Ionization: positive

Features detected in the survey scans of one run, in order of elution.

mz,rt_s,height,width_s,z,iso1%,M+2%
130.160,1006,4.1e0,5,-,-,-
146.980,1007,3.0e1,6,-,-,-
676.673,1007,2.3e1,5,-,-,-
576.548,1007,2.3e1,5,-,-,-
597.613,1007,1.2e1,7,-,-,-
623.542,1007,1.2e1,4,-,-,-
594.593,1007,3.4e1,5,-,-,-
541.444,1007,9.1e0,4,-,-,-
228.197,1007,7.1e0,4,-,-,-
438.391,1007,7.1e0,4,-,-,-
599.480,1007,5.7e0,5,-,-,-
562.532,1008,1.9e1,3,-,-,-
674.665,1008,1.8e1,6,-,-,-
158.966,1008,1.4e1,4,-,-,-
399.314,1008,1.9e1,4,-,-,-
574.534,1008,1.7e1,4,-,-,-
537.511,1008,1.6e1,6,-,-,-
605.572,1008,1.4e1,5,-,-,-
549.513,1008,1.3e1,9,-,-,-
572.497,1008,1.2e1,6,-,-,-
617.577,1008,7.1e0,5,-,-,-
566.568,1009,3.7e1,13,-,-,-
578.567,1009,3.5e1,14,-,-,-
534.511,1009,1.3e1,4,-,-,-
492.454,1009,1.0e1,4,-,-,-
406.328,1009,2.2e1,6,-,-,-
552.187,1009,2.2e1,6,-,-,-
619.592,1009,1.5e1,5,-,-,-
345.218,1009,6.6e0,3,-,-,-
261.134,1009,6.1e0,5,-,-,-
338.336,1010,3.6e1,6,-,-,-
542.129,1010,3.3e1,4,-,-,-
592.572,1010,3.0e1,7,-,-,-
359.231,1010,1.8e1,6,-,-,-
265.965,1010,1.7e1,7,-,-,-
577.532,1010,1.6e1,4,-,-,-
550.177,1010,2.8e1,6,-,-,-
526.540,1010,1.6e1,4,-,-,-
170.100,1010,1.3e1,11,-,-,-
544.483,1010,1.0e1,5,-,-,-
608.606,1011,3.1e1,9,-,-,-
652.666,1011,1.6e1,5,-,-,-
105.955,1011,1.1e1,11,-,-,-
142.098,1011,8.0e0,3,-,-,-
274.167,1011,7.1e0,6,-,-,-
273.168,1012,3.5e1,6,-,-,-
609.591,1012,2.2e1,4,-,-,-
129.988,1012,1.6e1,4,-,-,-
672.653,1012,1.3e1,4,-,-,-
136.020,1012,9.1e0,6,-,-,-
197.981,1012,7.1e0,6,-,-,-
650.643,1012,2.5e1,8,-,-,-
632.610,1012,2.3e1,7,-,-,-
646.621,1012,1.9e1,5,-,-,-
648.644,1013,2.6e1,3,-,-,-
534.497,1013,2.4e1,6,-,-,-
688.669,1013,1.3e1,6,-,-,-
279.149,1013,7.0e0,5,-,-,-
565.531,1013,1.7e1,4,-,-,-
621.626,1014,2.0e1,3,-,-,-
414.273,1014,2.7e1,4,-,-,-
149.023,1014,2.3e1,9,-,-,-
577.542,1014,1.7e1,8,-,-,-
644.599,1015,2.0e1,5,-,-,-
520.479,1015,1.8e1,6,-,-,-
692.711,1015,1.3e1,3,-,-,-
568.576,1015,2.7e1,12,-,-,-
576.544,1015,2.4e1,8,-,-,-
646.637,1015,1.9e1,5,-,-,-
519.455,1015,1.1e1,3,-,-,-
525.524,1015,1.1e1,6,-,-,-
758.219,1015,8.1e0,5,-,-,-
145.994,1015,5.2e0,5,-,-,-
107.966,1016,5.1e0,2,-,-,-
594.593,1016,3.6e1,7,-,-,-
604.576,1016,2.9e1,4,-,-,-
609.614,1016,1.6e1,4,-,-,-
158.963,1016,1.3e1,7,-,-,-
556.564,1016,1.0e1,4,-,-,-
141.959,1017,1.8e1,5,-,-,-
660.632,1017,1.7e1,8,-,-,-
355.282,1017,1.7e1,5,-,-,-
587.511,1017,1.1e1,3,-,-,-
537.502,1017,1.0e1,4,-,-,-
686.641,1017,9.0e0,5,-,-,-
112.089,1018,1.6e1,11,-,-,-
535.514,1018,1.2e1,5,-,-,-
584.512,1018,1.2e1,5,-,-,-
493.452,1018,7.1e0,4,-,-,-
610.641,1018,2.5e1,5,-,-,-
550.538,1018,2.4e1,3,-,-,-
571.481,1019,1.7e1,3,-,-,-
663.479,1019,9.1e0,7,-,-,-
579.561,1019,1.8e1,6,-,-,-
589.532,1019,1.3e1,5,-,-,-
633.620,1019,1.3e1,6,-,-,-
604.594,1020,2.8e1,4,-,-,-
361.335,1020,1.6e1,4,-,-,-
211.174,1020,3.4e1,4,-,-,-
374.303,1021,3.0e1,5,-,-,-
313.338,1021,2.9e1,5,-,-,-
303.311,1021,2.2e1,4,-,-,-
149.021,1021,1.1e1,5,-,-,-
482.388,1021,9.4e0,4,-,-,-
136.016,1021,9.1e0,4,-,-,-
586.525,1021,1.7e1,4,-,-,-
587.530,1021,1.6e1,6,-,-,-
147.932,1021,1.3e1,5,-,-,-
570.593,1021,1.2e1,7,-,-,-
646.634,1022,3.1e1,4,-,-,-
359.239,1022,2.4e1,3,-,-,-
644.610,1022,2.4e1,3,-,-,-
355.289,1022,2.2e1,2,-,-,-
158.967,1022,1.6e1,4,-,-,-
525.524,1022,1.6e1,5,-,-,-
604.575,1022,3.5e1,8,1,56,-
562.529,1022,3.3e1,5,-,-,-
146.986,1022,3.2e1,5,-,-,-
624.638,1022,2.7e1,7,-,-,-
564.548,1022,2.7e1,7,-,-,-
487.368,1023,3.0e1,6,-,-,-
542.569,1023,1.7e1,3,-,-,-
259.147,1023,1.6e1,6,-,-,-
490.419,1023,7.1e0,4,-,-,-
608.612,1023,3.6e1,4,-,-,-
590.565,1023,3.1e1,10,-,-,-
215.127,1023,2.3e1,4,-,-,-
526.528,1023,2.2e1,7,-,-,-
540.550,1023,1.9e1,3,-,-,-
642.599,1023,1.8e1,6,-,-,-
569.589,1023,1.8e1,7,-,-,-
686.664,1023,1.6e1,4,-,-,-
508.481,1023,1.3e1,6,-,-,-
693.698,1023,1.1e1,5,-,-,-
660.646,1024,2.6e1,2,-,-,-
616.577,1024,2.3e1,6,-,-,-
575.408,1024,2.0e1,3,-,-,-
603.567,1024,1.6e1,4,-,-,-
559.496,1024,1.5e1,6,-,-,-
626.547,1024,1.1e1,4,-,-,-
644.601,1025,2.6e1,4,-,-,-
393.298,1025,1.7e1,5,-,-,-
112.015,1025,7.1e0,3,-,-,-
605.594,1025,2.3e1,4,-,-,-
619.596,1025,2.1e1,9,-,-,-
688.669,1025,1.7e1,7,-,-,-
495.461,1025,1.1e1,5,-,-,-
576.552,1026,3.3e1,5,-,-,-
556.580,1026,1.6e1,7,-,-,-
632.603,1026,3.6e1,4,-,-,-
630.583,1026,2.5e1,5,-,-,-
588.542,1026,2.3e1,5,-,-,-
102.087,1026,2.0e1,8,-,-,-
629.566,1026,1.5e1,6,-,-,-
365.889,1026,1.2e1,8,-,-,-
487.362,1027,3.2e1,3,-,-,-
173.073,1027,1.1e1,5,-,-,-
391.278,1027,2.2e1,6,-,-,-
498.485,1027,1.7e1,5,-,-,-
421.316,1027,9.6e0,4,-,-,-
577.552,1028,2.1e1,4,-,-,-
680.472,1028,2.0e1,6,-,-,-
564.546,1028,3.6e1,6,-,-,-
182.191,1028,3.4e1,5,-,-,-
576.541,1029,3.0e1,9,-,-,-
747.528,1029,2.4e1,3,-,-,-
385.298,1029,1.8e1,4,-,-,-
635.642,1029,1.6e1,5,-,-,-
660.635,1029,2.9e1,10,-,-,-
526.442,1029,2.7e1,6,-,-,-
628.591,1029,2.3e1,5,-,-,-
673.640,1029,1.4e1,5,-,-,-
510.492,1030,2.1e1,4,-,-,-
400.315,1030,1.5e1,7,-,-,-
712.707,1030,1.1e1,3,-,-,-
728.676,1030,1.0e1,3,-,-,-
441.298,1030,3.6e1,4,-,-,-
554.568,1030,3.3e1,6,-,-,-
766.540,1030,1.7e1,7,-,-,-
700.230,1030,1.6e1,3,-,-,-
173.079,1030,1.3e1,5,-,-,-
646.635,1031,2.9e1,3,-,-,-
664.672,1031,2.6e1,7,-,-,-
406.335,1031,1.8e1,5,-,-,-
149.026,1031,1.1e1,3,-,-,-
715.192,1031,7.1e0,4,-,-,-
590.568,1031,3.3e1,5,-,-,-
419.322,1031,2.6e1,7,-,-,-
129.990,1031,2.5e1,12,-,-,-
553.546,1031,1.6e1,6,-,-,-
632.617,1032,3.0e1,4,-,-,-
688.682,1032,1.8e1,3,-,-,-
385.291,1032,1.2e1,8,-,-,-
124.089,1032,1.2e1,5,-,-,-
744.704,1032,1.1e1,4,-,-,-
548.517,1032,2.8e1,15,-,-,-
579.560,1032,2.2e1,7,-,-,-
576.557,1033,3.4e1,4,-,-,-
662.658,1033,3.3e1,5,-,-,-
147.934,1033,1.6e1,5,-,-,-
571.492,1033,1.6e1,4,-,-,-
636.626,1034,3.7e1,4,-,-,-
550.529,1034,3.4e1,9,-,-,-
568.576,1034,2.8e1,11,-,-,-
699.224,1034,2.3e1,5,-,-,-
593.588,1034,2.3e1,7,-,-,-
111.020,1034,1.9e1,5,-,-,-
633.590,1034,1.6e1,5,-,-,-
141.963,1034,1.4e1,8,-,-,-
438.394,1034,8.6e0,6,-,-,-
684.201,1034,3.6e1,6,-,-,-
686.187,1034,1.7e1,4,-,-,-
644.624,1035,2.4e1,5,-,-,-
642.593,1035,2.0e1,6,-,-,-
385.309,1035,1.7e1,3,-,-,-
452.398,1035,1.5e1,4,-,-,-
517.406,1035,1.2e1,4,-,-,-
414.274,1035,1.0e1,5,-,-,-
653.689,1035,1.5e1,6,-,-,-
585.489,1035,1.4e1,5,-,-,-
618.600,1036,3.4e1,4,-,-,-
510.500,1036,2.1e1,4,-,-,-
609.631,1036,2.0e1,4,-,-,-
406.325,1036,1.8e1,6,-,-,-
444.355,1036,1.4e1,6,-,-,-
582.602,1036,3.6e1,4,-,-,-
588.552,1036,3.3e1,5,-,-,-
129.986,1036,2.1e1,6,-,-,-
406.339,1036,1.6e1,4,-,-,-
754.724,1036,6.1e0,4,-,-,-
566.570,1037,3.5e1,4,-,-,-
676.672,1037,3.0e1,9,-,-,-
215.126,1037,2.6e1,9,-,-,-
666.687,1037,1.9e1,7,-,-,-
597.612,1037,1.8e1,5,-,-,-
569.587,1037,1.3e1,7,-,-,-
648.633,1037,3.7e1,4,-,-,-
606.603,1037,3.5e1,3,-,-,-
646.617,1037,3.2e1,9,-,-,-
554.560,1037,2.8e1,6,-,-,-
607.600,1037,2.6e1,10,-,-,-
595.608,1037,2.3e1,5,-,-,-
560.513,1038,2.4e1,4,-,-,-
553.569,1038,1.5e1,7,-,-,-
520.484,1038,2.5e1,8,-,-,-
546.499,1038,1.7e1,4,-,-,-
654.609,1038,1.5e1,5,-,-,-
147.931,1038,1.5e1,3,-,-,-
619.618,1038,1.4e1,4,-,-,-
217.108,1039,3.7e1,7,-,-,-
660.643,1039,3.1e1,6,-,-,-
726.705,1039,1.0e1,3,-,-,-
641.580,1039,9.1e0,5,-,-,-
627.659,1039,8.1e0,5,-,-,-
592.576,1039,3.7e1,13,-,-,-
646.630,1039,3.4e1,11,-,-,-
691.703,1039,1.7e1,4,-,-,-
532.487,1039,1.7e1,5,-,-,-
692.710,1039,1.5e1,4,-,-,-
413.270,1040,3.6e1,18,-,-,-
508.489,1040,2.2e1,4,-,-,-
105.961,1040,1.1e1,4,-,-,-
136.020,1040,9.1e0,7,-,-,-
464.386,1040,6.1e0,3,-,-,-
538.534,1040,3.0e1,4,-,-,-
421.329,1040,1.2e1,3,-,-,-
146.981,1041,3.6e1,6,-,-,-
534.497,1041,2.5e1,13,-,-,-
656.599,1041,2.1e1,4,-,-,-
565.543,1041,2.0e1,8,-,-,-
391.288,1041,1.9e1,6,-,-,-
684.200,1041,1.5e1,4,-,-,-
182.960,1041,6.1e0,4,-,-,-
521.480,1041,1.7e1,5,-,-,-
520.475,1041,1.5e1,4,-,-,-
507.463,1041,1.4e1,5,-,-,-
197.977,1041,1.3e1,3,-,-,-
660.650,1042,2.2e1,4,-,-,-
639.655,1042,1.6e1,5,-,-,-
665.667,1042,1.5e1,5,-,-,-
158.963,1042,2.7e1,6,-,-,-
567.562,1042,2.4e1,5,-,-,-
430.923,1042,1.3e1,4,-,-,-
554.567,1043,3.4e1,7,-,-,-
616.583,1043,2.6e1,5,-,-,-
589.550,1043,1.8e1,5,-,-,-
547.490,1043,1.6e1,3,-,-,-
751.515,1043,1.1e1,6,-,-,-
257.133,1043,8.1e0,5,-,-,-
606.595,1043,3.7e1,4,-,-,-
549.506,1043,1.9e1,5,-,-,-
643.583,1043,1.1e1,6,-,-,-
562.526,1044,3.2e1,13,-,-,-
628.589,1044,1.2e1,3,-,-,-
301.153,1044,9.1e0,3,-,-,-
443.334,1044,3.5e1,4,-,-,-
577.544,1044,1.9e1,5,-,-,-
535.503,1044,1.8e1,6,-,-,-
590.560,1045,3.3e1,8,-,-,-
129.990,1045,2.7e1,7,-,-,-
658.623,1045,2.3e1,2,-,-,-
702.684,1045,1.9e1,6,-,-,-
214.965,1045,7.1e0,5,-,-,-
226.956,1045,3.1e1,5,-,-,-
124.087,1045,1.2e1,9,-,-,-
623.616,1046,1.9e1,4,-,-,-
542.469,1046,1.3e1,4,-,-,-
470.473,1046,1.0e1,6,-,-,-
265.967,1046,3.4e1,9,-,-,-
636.632,1046,3.3e1,11,-,-,-
605.584,1046,1.9e1,5,-,-,-
304.970,1046,1.6e1,3,-,-,-
157.088,1046,7.1e0,3,-,-,-
538.533,1047,3.2e1,3,-,-,-
621.441,1047,2.0e1,4,-,-,-
111.020,1047,1.1e1,5,-,-,-
630.588,1047,3.0e1,8,-,-,-
632.613,1047,2.8e1,6,-,-,-
687.640,1047,1.2e1,4,-,-,-
728.691,1047,9.9e0,2,-,-,-
401.941,1047,7.1e0,3,-,-,-
660.624,1048,2.6e1,3,-,-,-
250.182,1048,1.8e1,7,-,-,-
522.490,1048,1.6e1,4,-,-,-
528.560,1048,1.6e1,5,-,-,-
730.729,1048,1.1e1,9,-,-,-
578.561,1048,3.8e1,5,-,-,-
569.584,1048,1.5e1,7,-,-,-
141.962,1048,1.4e1,5,-,-,-
619.598,1049,2.4e1,4,-,-,-
526.539,1049,2.4e1,4,-,-,-
609.617,1049,2.3e1,8,-,-,-
406.333,1049,1.9e1,6,-,-,-
506.466,1049,1.3e1,5,-,-,-
518.462,1049,1.1e1,7,-,-,-
536.518,1050,2.8e1,7,-,-,-
635.618,1050,2.1e1,7,-,-,-
519.439,1050,1.4e1,6,-,-,-
550.529,1050,2.7e1,4,-,-,-
664.671,1050,1.9e1,3,-,-,-
512.522,1050,1.8e1,3,-,-,-
173.080,1050,1.4e1,7,-,-,-
105.951,1050,6.1e0,5,-,-,-
610.621,1051,3.5e1,6,-,-,-
355.288,1051,2.3e1,3,-,-,-
157.083,1051,1.9e1,4,-,-,-
141.955,1051,1.0e1,4,-,-,-
234.975,1051,9.1e0,5,-,-,-
399.312,1051,1.9e1,4,-,-,-
560.517,1051,1.6e1,3,-,-,-
136.024,1051,1.4e1,5,-,-,-
728.707,1051,1.4e1,4,-,-,-
676.654,1052,3.7e1,3,-,-,-
510.502,1052,1.8e1,5,-,-,-
558.504,1052,1.5e1,4,-,-,-
521.489,1052,1.4e1,8,-,-,-
102.074,1052,1.1e1,4,-,-,-
149.023,1052,1.0e1,5,-,-,-
534.503,1052,2.0e1,7,-,-,-
648.632,1053,2.9e1,6,-,-,-
533.471,1053,1.9e1,7,-,-,-
571.485,1053,1.8e1,6,-,-,-
583.595,1053,1.5e1,3,-,-,-
718.732,1053,1.1e1,3,-,-,-
687.653,1053,1.0e1,6,-,-,-
604.577,1053,3.5e1,4,-,-,-
536.499,1053,2.2e1,4,-,-,-
443.331,1053,1.7e1,3,-,-,-
642.586,1053,1.4e1,5,-,-,-
613.529,1053,1.0e1,5,-,-,-
415.273,1053,7.1e0,5,-,-,-
646.638,1054,3.2e1,4,-,-,-
538.528,1054,3.2e1,13,-,-,-
554.564,1054,3.1e1,9,-,-,-
565.557,1054,1.7e1,3,-,-,-
640.574,1054,1.5e1,5,-,-,-
591.572,1054,1.5e1,4,-,-,-
326.878,1054,1.2e1,3,-,-,-
717.714,1054,7.1e0,5,-,-,-
182.192,1054,3.8e1,6,-,-,-
574.530,1054,2.5e1,5,-,-,-
621.620,1054,2.3e1,6,-,-,-
229.140,1054,1.7e1,3,-,-,-
548.518,1055,2.0e1,5,-,-,-
614.559,1055,2.0e1,4,-,-,-
261.134,1055,7.1e0,4,-,-,-
501.857,1055,7.1e0,5,-,-,-
674.644,1056,1.9e1,4,-,-,-
566.554,1056,3.6e1,5,-,-,-
661.653,1056,1.2e1,4,-,-,-
530.846,1057,3.2e1,6,-,-,-
628.566,1057,1.7e1,4,-,-,-
596.611,1057,3.4e1,3,-,-,-
604.588,1058,3.7e1,4,-,-,-
576.552,1058,2.8e1,4,-,-,-
664.683,1058,2.6e1,4,-,-,-
712.655,1058,1.1e1,3,-,-,-
147.934,1058,9.9e0,3,-,-,-
266.970,1058,7.1e0,5,-,-,-
610.635,1058,3.5e1,6,-,-,-
